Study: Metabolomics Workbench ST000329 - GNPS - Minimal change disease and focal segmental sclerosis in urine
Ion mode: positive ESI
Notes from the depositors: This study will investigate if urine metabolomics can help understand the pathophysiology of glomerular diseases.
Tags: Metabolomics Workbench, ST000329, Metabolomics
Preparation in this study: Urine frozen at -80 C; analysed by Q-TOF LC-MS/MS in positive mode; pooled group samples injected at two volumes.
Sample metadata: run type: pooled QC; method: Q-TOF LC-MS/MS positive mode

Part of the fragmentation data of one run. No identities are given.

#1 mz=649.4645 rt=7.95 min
strong (>30%): 649.4718
medium (5-30%): 497.2351 189.1565 256.0995 490.7396 90.1027 443.3077 288.2307 243.2066 58.0584 308.9029 311.0764 560.3370 360.9421 369.8249
weak (<5%): 167.1176 374.2238 622.7657

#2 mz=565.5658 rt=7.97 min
strong (>30%): 282.2724 310.3080 89.0582
medium (5-30%): 530.8876 299.3042 309.3441 294.9016 281.2851 89.0797 184.0701 288.2887 450.4613 210.7868 327.3394 472.2365 257.9415 202.0883 294.9302

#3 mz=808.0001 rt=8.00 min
strong (>30%): 808.0022 135.9788 702.5915 184.0622
medium (5-30%): 619.6990 362.2756 581.4149 536.8221 702.6947 607.1496 750.5369 691.3689 184.1784 466.1760 548.8906 287.0806 640.4326 104.9243

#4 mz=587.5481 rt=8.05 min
strong (>30%): 587.5462
medium (5-30%): 316.8483 380.6507 368.7653 137.8166 298.8095 226.1956 155.8257 128.1377 427.4883
weak (<5%): 469.0977 459.0607 539.3243 269.7300 406.0187 350.9393 475.1131 353.1919

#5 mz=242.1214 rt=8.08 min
strong (>30%): 106.0627
medium (5-30%): 134.0380 197.8483 108.0432 91.0217 111.9410 123.1541 155.8471 220.9992 181.1284 51.0486 112.8421 205.9447 43.9168 135.9074

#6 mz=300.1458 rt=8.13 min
strong (>30%): 300.1494 89.0527 106.0606 58.0626
medium (5-30%): 182.0651 57.0655 106.0948 278.7622 222.1620 272.1932 255.8630 291.3499 272.9025 212.2575 281.1264 46.9914 69.0588

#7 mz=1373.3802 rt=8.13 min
strong (>30%): 355.0662 358.0582 430.0986 369.1110 503.1061 372.1151 664.9835 1168.7246 371.1104 342.0274 878.2180 207.0263 431.0603 344.0126 445.1125 373.0941
medium (5-30%): 504.0857 222.0937

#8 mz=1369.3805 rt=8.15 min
strong (>30%): 355.0698 371.1033 429.0816 445.1170 372.1071 430.0913
medium (5-30%): 221.0853 446.1265 341.0096 1113.2931 296.1025 799.1520 371.1635 520.1308 147.0582 369.1175 890.7273 504.1103

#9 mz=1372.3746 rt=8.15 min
strong (>30%): 355.0674 371.1035 373.1077 356.0690 372.0968 281.0482 578.1388 430.0941 297.1152 357.0672
medium (5-30%): 929.6422 282.0503 73.0472 505.1090 504.1034 266.9962 298.0658 429.0711

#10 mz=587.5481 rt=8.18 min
strong (>30%): 587.5443
medium (5-30%): 530.1065 250.8048 438.4854 513.4279 282.0032
weak (<5%): 525.6211 461.5598 189.8664 486.9033 538.8975 400.0792 179.0161 69.8901 241.7275 205.0469 157.8255 371.4007

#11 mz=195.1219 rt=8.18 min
strong (>30%): 116.9645 45.0346
medium (5-30%): 43.0618 41.0406 89.0641 109.0664 117.0230 41.0646 74.9785

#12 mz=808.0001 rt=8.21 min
strong (>30%): 808.0055 216.9168
medium (5-30%): 112.9788 720.3201 672.9934 676.8431 375.7587 392.7719 346.1460 83.0489 565.8157 662.0182 135.1563 348.8336 592.9134 674.7972 503.9857 410.0339

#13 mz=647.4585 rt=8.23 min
strong (>30%): 647.4608 283.3168
medium (5-30%): 226.9432 369.7889 569.6238 352.6673 314.1430 642.1914 281.8298 48.9931 560.4542 141.9136 358.1751 631.3793 478.8628 427.8088 528.4801 621.6456

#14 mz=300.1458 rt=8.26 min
strong (>30%): 300.1461 106.0638 59.0579 45.0304 93.0550 240.1060
medium (5-30%): 282.1295 180.8503 45.0495 254.8055 266.7055 93.0780 272.7085 106.1212 72.0925 174.8978 295.2554

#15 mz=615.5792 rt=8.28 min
strong (>30%): 615.5822
medium (5-30%): 89.0589 471.4149 534.5204
weak (<5%): 548.5551 226.9581 127.1060 311.1378 425.7564 299.3561 520.9152 489.8662 78.9907 451.5353 554.3689 307.9946

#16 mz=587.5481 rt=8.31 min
strong (>30%): 193.0413 306.8266 570.4653
medium (5-30%): 206.8029 456.7745 67.0823 534.9976 354.0454 584.2863 338.9166 420.2038 254.7505 406.9222 473.7583 402.4498 440.7639 412.1995 308.9933

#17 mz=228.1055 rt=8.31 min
strong (>30%): 106.0641 93.0726
medium (5-30%): 143.9981 106.1299 84.9546 175.9779 149.0040 149.1302 181.9955 42.0379 221.9299

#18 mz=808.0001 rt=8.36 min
strong (>30%): 807.9905
medium (5-30%): 93.9304 338.6977 687.4833 309.2458 455.6720 523.5272 319.8920 222.0774 805.6154 401.1031 331.2791 419.9823 420.7818 71.0382 460.1877 431.6674 644.7142

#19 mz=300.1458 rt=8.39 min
strong (>30%): 300.1441 106.0637 106.0876
medium (5-30%): 203.1493 89.0626 126.0513 78.0341 165.0372 202.1050 182.0963 60.9428 282.2567 95.9754 142.9867 152.0627

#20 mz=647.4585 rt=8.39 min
strong (>30%): 647.4521
medium (5-30%): 97.0971 347.1619 417.1506 250.1051 97.1325 210.1206 581.6050 550.0267 569.6737 384.1896 567.3734 497.8781 322.8267 497.0281 149.1163 475.1996 223.9986

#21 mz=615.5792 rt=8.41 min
strong (>30%): 615.5725
medium (5-30%): 133.0822 59.0533 609.4122 216.9194 390.7810 59.0856 89.0672
weak (<5%): 487.7280 613.2339 429.9177 443.6600 169.8373 133.1204 514.2208 602.1377 399.9647 588.1855

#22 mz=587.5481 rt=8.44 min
strong (>30%): 587.5421
medium (5-30%): 397.2555 101.1348 88.9831 314.8526 48.9850 208.1188 171.8791 520.7717 175.1091 505.8705 188.0274 570.4311
weak (<5%): 558.1088 367.7625 336.3839 405.3022 260.7271

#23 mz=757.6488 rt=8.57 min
strong (>30%): 59.0590
medium (5-30%): 612.8554 498.8145 188.9983 177.0773 226.7435 467.1700 168.8740 665.4436 579.7549 141.1719 521.3621 347.2045 655.0259 282.7267 319.2339 469.3660 386.9532

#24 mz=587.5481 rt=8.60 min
strong (>30%): 587.5567
medium (5-30%): 89.0688 156.1703 133.0869 226.9439 481.8805 362.9501 238.9669 287.1497 355.9601 59.0264 112.1296 398.7804 462.2296 236.9118 334.3534 530.7153 335.0468

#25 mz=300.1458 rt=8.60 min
strong (>30%): 300.1485 106.0645
medium (5-30%): 115.0996 282.1293 145.1005 198.0103 283.1353 182.8257 297.7979 93.0829 218.7923 296.9658 100.8818 106.1059 275.8067 203.8319 135.1410 240.0787

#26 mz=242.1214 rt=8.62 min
strong (>30%): 106.0663 150.0195
medium (5-30%): 139.9397 186.0626 80.0460 178.0646 84.9652 123.9588 157.0112 188.1847 139.9882 44.0350 44.0655 135.0429 220.8455 58.9945 126.8599 104.1389

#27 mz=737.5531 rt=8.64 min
strong (>30%): 737.5503
medium (5-30%): 253.0843 349.1339 476.8732 216.9277
weak (<5%): 683.2988 235.1999 680.9584 454.8860 278.2828 250.8687 110.8616 417.6643 728.3583 641.8313 269.8197 550.8850 615.7315

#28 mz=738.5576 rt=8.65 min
strong (>30%): 738.5483
medium (5-30%): 121.0977 307.2901 414.2816 74.8841 74.9044 85.9293 332.3788 283.1043 282.3027 75.9408 270.7526 646.7142 267.2217 645.7369 413.9535 637.4497 696.0305

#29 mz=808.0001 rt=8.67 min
strong (>30%): 808.0073
medium (5-30%): 281.0211 720.2255 441.9964 766.4211 764.6086 590.6069 202.2588 648.6436 167.9860 104.1033 261.9147 694.3337 135.9051 258.9883 628.9718 805.8926 164.1810

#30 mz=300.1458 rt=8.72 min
strong (>30%): 300.1449 93.0555
medium (5-30%): 106.0711 89.0525 282.1290 189.1619 43.0568 126.8792 282.2083 283.3169 62.9233 93.8875
